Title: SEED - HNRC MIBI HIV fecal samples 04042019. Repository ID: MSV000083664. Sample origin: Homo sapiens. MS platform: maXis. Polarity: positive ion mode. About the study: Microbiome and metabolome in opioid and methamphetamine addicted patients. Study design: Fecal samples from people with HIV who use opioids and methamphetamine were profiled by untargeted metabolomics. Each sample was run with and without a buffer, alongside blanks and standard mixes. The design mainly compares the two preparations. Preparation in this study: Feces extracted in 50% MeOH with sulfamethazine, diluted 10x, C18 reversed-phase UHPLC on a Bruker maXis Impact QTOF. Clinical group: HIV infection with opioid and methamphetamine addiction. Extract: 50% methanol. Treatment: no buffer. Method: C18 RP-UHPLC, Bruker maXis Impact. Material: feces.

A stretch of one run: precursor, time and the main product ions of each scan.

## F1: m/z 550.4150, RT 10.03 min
157.102/100.0
145.101/91.2
173.133/88.1
185.134/83.5
266.285/80.3
159.116/74.3
264.273/70.2
547.555/58.7
536.513/56.9
284.295/52.3
171.119/48.6
131.086/48.2
91.053/47.7
197.135/47.2
105.071/46.3
156.095/41.7
209.134/41.3
119.085/40.8
130.079/40.8
538.515/39.4
161.096/39.0
223.149/37.1

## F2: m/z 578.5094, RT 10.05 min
578.512/100.0
443.349/7.6

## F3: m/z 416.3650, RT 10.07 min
151.077/100.0
150.068/23.4
416.361/16.8
152.081/13.9
191.108/12.7
192.112/4.8

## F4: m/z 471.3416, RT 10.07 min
471.340/100.0
104.993/40.2
411.323/16.0
412.323/6.1
469.314/3.6

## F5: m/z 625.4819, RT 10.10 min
622.029/100.0
625.481/35.8
623.032/31.9
623.464/21.6
540.008/14.8
330.219/9.4
332.234/7.2
477.990/5.8
558.016/4.4

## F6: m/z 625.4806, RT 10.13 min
622.029/100.0
625.479/44.3
623.031/26.0
623.465/25.7
540.007/14.1
332.233/12.1
477.993/5.1
558.013/4.6

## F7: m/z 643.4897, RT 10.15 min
643.491/100.0
641.472/24.1
578.513/7.3
351.246/5.3
349.233/4.1
346.211/3.2
640.470/2.7
625.484/2.4
347.223/2.1
603.432/2.0
216.927/1.9
226.953/1.9

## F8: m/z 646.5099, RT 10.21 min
646.509/100.0
643.493/33.9
644.490/23.1
349.236/13.2
351.252/10.4
576.499/5.8
577.415/3.8
577.492/2.0
350.240/1.8
352.264/1.5

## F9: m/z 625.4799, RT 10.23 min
625.480/100.0
622.028/96.1
623.031/31.8
623.464/31.6
332.233/25.6
540.005/14.7
261.147/13.0
333.239/6.2
393.973/5.1
477.992/4.9
558.017/4.4

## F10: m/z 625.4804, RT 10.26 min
625.479/100.0
622.029/79.8
623.463/29.7
623.032/24.5
332.234/15.4
540.007/13.4
261.147/10.6
247.132/6.9
477.990/6.0
333.238/5.7
558.016/5.1
330.218/3.3

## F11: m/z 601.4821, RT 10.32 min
601.480/100.0
599.465/17.7
598.444/4.8
155.109/4.4
598.485/3.9
133.104/3.8
585.483/3.8
291.228/3.4
147.122/3.2

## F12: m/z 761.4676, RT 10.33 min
761.467/100.0
718.411/54.1
592.530/32.0
719.413/28.6
758.531/15.0
626.359/14.8
593.533/14.4
759.536/12.8
595.473/12.1
720.421/12.1
700.492/9.7
596.472/7.0
627.372/5.6
699.490/5.0
642.427/3.9
759.238/3.9
759.446/3.2
476.275/2.6
641.424/2.4
316.238/2.3
594.539/2.2
618.453/2.2

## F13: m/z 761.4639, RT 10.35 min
592.527/100.0
761.471/48.3
593.528/40.0
595.467/39.7
718.413/32.1
758.532/28.4
699.495/28.3
719.415/22.0
700.492/21.4
759.546/18.4
758.471/15.9
759.245/12.9
594.534/11.4
476.277/9.2
596.473/9.0
759.477/8.9
626.360/8.6
625.502/7.3
759.739/7.1
590.483/7.0
316.241/6.8
720.419/6.0

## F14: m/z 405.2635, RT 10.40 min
405.260/100.0
184.893/8.0

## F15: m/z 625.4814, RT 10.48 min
625.479/100.0
622.029/98.2
623.031/27.2
623.464/10.8
540.008/10.5
477.990/6.0

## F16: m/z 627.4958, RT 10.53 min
627.495/100.0
625.480/89.3
625.392/11.5

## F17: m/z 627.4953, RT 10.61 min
627.496/100.0
625.480/57.0
625.394/5.9
332.231/3.3

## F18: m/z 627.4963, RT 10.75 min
627.496/100.0
625.481/22.4
625.394/9.6
209.116/2.3
624.035/2.1
562.518/2.0
333.242/1.9
332.227/1.4
563.517/1.2
261.152/1.0
625.309/1.0
223.067/1.0

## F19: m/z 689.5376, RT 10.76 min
687.135/100.0
686.803/60.9
689.533/51.8
687.474/46.0
615.496/31.9
687.799/29.3
619.469/27.1
616.497/20.2
331.220/19.3
686.439/9.9
618.459/8.8
620.466/8.4
209.116/6.0
629.490/5.9
405.270/5.0
563.507/5.0
621.467/4.7
562.512/4.6
620.419/4.4
627.491/4.3
648.504/4.3

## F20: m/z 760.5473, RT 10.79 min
760.548/100.0
701.511/45.6
702.516/16.8
757.472/16.1
476.278/12.7
758.479/5.3
757.585/4.5
477.277/4.5
679.531/4.3
419.257/4.0
595.479/3.5
703.533/3.1
675.521/3.0
758.227/2.9

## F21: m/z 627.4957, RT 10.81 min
627.496/100.0
625.478/18.4
625.394/14.6
209.117/2.0
563.525/1.5
333.238/1.4
562.512/1.4
223.062/1.4
175.110/1.3
624.030/1.2
624.628/1.0
625.294/0.9

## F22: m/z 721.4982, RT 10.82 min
675.493/100.0
676.495/40.6
419.256/18.3
685.439/14.6
677.497/8.7
420.259/4.4

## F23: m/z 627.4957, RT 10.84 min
627.497/100.0
625.482/28.0
625.394/19.1
562.521/6.7
624.034/3.9
209.118/2.8
563.518/2.2
625.311/1.7
339.267/1.3
355.072/1.3

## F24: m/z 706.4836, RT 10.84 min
706.484/100.0
607.393/10.1
551.328/9.0
663.455/7.5
703.719/7.3
703.967/7.2
703.525/6.4
704.216/6.4
703.473/6.4
495.269/5.4
664.461/3.7
675.505/3.3
608.393/2.8
552.333/2.7
704.476/2.4
496.267/1.9
704.550/1.8
649.544/1.5
420.260/1.3
421.264/1.3

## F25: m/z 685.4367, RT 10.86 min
685.437/100.0

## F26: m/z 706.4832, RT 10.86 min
706.482/100.0
663.452/23.4
495.270/21.7
607.393/21.4
551.329/18.5
703.717/8.8
703.965/7.9
703.514/7.5
552.336/6.9
664.454/6.4
608.398/5.8
704.221/5.6
496.267/3.6
704.460/3.0
439.205/2.5
421.272/2.1
704.532/2.1
351.231/1.8
497.279/1.7
702.519/1.5
704.702/1.5
438.297/1.3

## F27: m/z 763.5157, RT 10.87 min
101.072/100.0
701.512/18.4
702.511/11.3
102.076/5.2
761.559/5.1
706.149/4.3
703.514/4.2

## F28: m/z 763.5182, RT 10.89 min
101.072/100.0
701.508/19.8
762.002/16.5
702.513/15.9
102.075/12.1
706.158/6.2
761.465/6.0
760.552/5.1
761.551/4.3
706.477/4.2
419.250/4.1
706.814/4.0

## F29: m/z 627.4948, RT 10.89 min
627.496/100.0
625.391/31.8
625.476/15.8
624.035/6.8
331.230/5.4
355.071/3.5
624.093/2.5
625.296/2.2
158.960/2.1
575.505/1.9
356.067/1.8
562.519/1.8

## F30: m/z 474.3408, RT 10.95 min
474.342/100.0
208.043/16.6
471.333/9.1
209.051/8.6
210.055/3.1

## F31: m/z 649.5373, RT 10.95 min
649.537/100.0
647.522/19.4
264.270/6.0
617.450/5.1
647.427/4.2
646.544/3.7
646.511/2.8
282.285/2.4

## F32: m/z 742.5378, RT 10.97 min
742.535/100.0
460.278/17.9
740.497/10.7
740.241/9.1
461.285/5.9
740.746/5.4
701.508/3.7
739.987/3.6
740.997/2.6
675.549/2.4
740.835/1.7
617.453/1.2
740.590/1.1
576.536/1.0

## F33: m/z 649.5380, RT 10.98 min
649.537/100.0
647.524/11.1
264.266/7.4
646.517/3.3
647.468/3.1
647.425/2.1

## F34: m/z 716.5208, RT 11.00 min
716.521/100.0
460.280/24.9
461.283/12.1
713.447/8.0
714.446/2.5
496.327/2.2
713.563/2.2
649.536/2.2
380.249/1.9
462.263/1.2
409.263/1.1
650.537/1.1
468.315/1.1

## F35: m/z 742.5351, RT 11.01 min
742.534/100.0
460.280/22.4
740.494/12.8
739.989/10.2
740.236/9.0
740.736/5.9
461.285/5.4
740.168/5.1
541.421/4.2
740.998/3.9
740.840/3.5
701.514/3.4
675.563/3.0
702.509/3.0
80.948/2.1
609.489/1.8
459.271/1.6
610.498/1.3
725.494/1.2

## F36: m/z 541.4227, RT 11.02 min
287.197/100.0
541.421/77.0
288.200/17.0
299.197/7.6

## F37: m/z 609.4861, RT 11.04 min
541.421/100.0
609.484/51.0
287.197/39.1
542.424/38.6
316.239/18.7
543.429/8.4
288.200/8.1
317.238/5.1
606.508/4.3
299.197/4.3
569.454/4.0

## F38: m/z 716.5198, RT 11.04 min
716.520/100.0
713.446/31.0
460.282/27.3
714.446/19.8
438.290/13.8
649.545/10.5
461.288/9.6
713.562/9.5
467.309/7.4
583.391/6.7
333.240/5.5
713.366/5.5
371.244/5.3
117.092/4.8
467.823/4.7
496.331/4.5
541.413/4.5
429.289/4.2
438.794/4.2
554.361/4.0

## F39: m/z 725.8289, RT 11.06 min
725.830/100.0
685.435/12.2
686.451/6.2
541.419/3.0
542.425/2.3
416.309/1.9
409.262/1.8
722.221/1.7
687.431/1.6
722.988/1.6
724.016/1.5
722.559/1.5
722.723/1.5
447.291/1.5
723.547/1.4

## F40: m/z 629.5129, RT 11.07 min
629.512/100.0
627.496/44.8
626.398/10.6
569.456/10.1
570.453/5.0
626.492/3.8
627.406/3.5
207.035/2.7
281.051/2.2
287.202/2.2

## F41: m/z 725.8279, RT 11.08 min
725.831/100.0
685.434/7.2
686.441/5.0
722.723/4.1
438.296/3.7
541.425/3.0
722.470/2.8
609.498/2.4
454.261/2.2
447.304/2.0
723.550/1.9
117.095/1.8
389.264/1.8

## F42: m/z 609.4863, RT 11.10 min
609.484/100.0
541.423/65.7
316.239/60.1
287.197/38.2
542.424/30.6
607.475/21.5
317.241/18.5
288.205/10.9
543.426/7.1
259.168/6.5
240.269/5.4
123.044/4.9
349.224/4.5
299.189/4.2
348.230/4.1

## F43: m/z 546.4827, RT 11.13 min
546.486/100.0
543.432/7.0
288.204/5.6
289.201/4.7
216.922/4.3
544.418/4.1

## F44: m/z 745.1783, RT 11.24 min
745.176/100.0
743.500/27.8
676.457/18.6
742.540/16.6
675.567/7.1
677.461/6.8
726.171/4.9
460.284/4.5

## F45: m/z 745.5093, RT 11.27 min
745.514/100.0
743.741/44.9
743.995/31.8
743.495/17.6
676.454/14.2
742.555/9.1
671.523/6.9
331.228/5.7
277.218/4.8
216.927/4.4
677.457/4.3
387.256/3.9
732.731/3.8
675.562/3.7
743.616/3.6
678.465/3.6
448.292/3.1
461.301/3.0

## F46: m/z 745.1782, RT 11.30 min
745.179/100.0
743.492/9.4
676.457/5.7
742.536/5.4
331.221/4.4
741.533/2.9
461.290/2.5
332.231/2.2
432.306/1.9
187.037/1.9
701.511/1.8
175.132/1.7
672.533/1.6
677.470/1.6
447.303/1.5
608.474/1.5
438.796/1.5

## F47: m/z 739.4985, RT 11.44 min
703.525/100.0
704.524/50.0
681.543/18.5
705.528/18.4
467.314/14.1
682.547/12.5
438.289/11.4
736.486/11.3
80.948/10.9
409.260/9.7
438.792/9.6
722.225/9.4
736.743/9.3
703.462/7.6
380.246/6.6
467.805/6.5
331.214/6.3
419.253/6.3
721.489/6.1
389.245/5.9
735.995/5.8
496.829/5.6

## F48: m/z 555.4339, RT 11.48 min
301.212/100.0
555.437/68.5
299.196/16.1
302.216/15.9
552.633/10.2
553.295/10.1
273.181/8.9
299.068/8.5
553.329/8.1
274.184/7.6
355.067/7.3
357.061/7.2

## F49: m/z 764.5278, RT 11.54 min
764.523/100.0
703.529/9.3
762.508/7.3
762.249/5.3
761.998/3.7
747.248/3.6
496.330/3.2

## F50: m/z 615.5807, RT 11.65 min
615.581/100.0
612.502/11.4

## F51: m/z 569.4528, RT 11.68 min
569.454/100.0
287.197/93.6
288.200/14.9
327.228/13.1
315.233/7.1
550.555/6.1
328.237/5.7
284.301/4.9
551.558/4.8

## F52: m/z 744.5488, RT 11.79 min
744.555/100.0
460.284/24.7
461.291/10.8
676.458/8.6
677.467/4.7
725.488/3.6
462.298/2.7
741.429/2.6

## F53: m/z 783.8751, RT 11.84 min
783.874/100.0
782.183/5.7
743.745/4.5
781.188/4.2
765.503/2.7
780.204/2.7
764.513/2.6
717.577/2.6

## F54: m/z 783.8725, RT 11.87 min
783.873/100.0
781.186/5.3
743.734/2.2
765.775/2.1
782.188/1.8

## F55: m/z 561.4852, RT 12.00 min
559.518/100.0
561.488/52.1
158.966/13.2
559.386/11.0
559.128/10.2
90.977/5.5
226.950/4.8
558.408/4.7

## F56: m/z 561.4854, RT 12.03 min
559.518/100.0
561.487/73.3
158.965/17.0
90.977/9.0
559.385/7.6
559.136/6.2

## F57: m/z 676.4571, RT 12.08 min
676.456/100.0
410.233/15.3
216.925/5.1
411.228/2.8
412.242/2.3
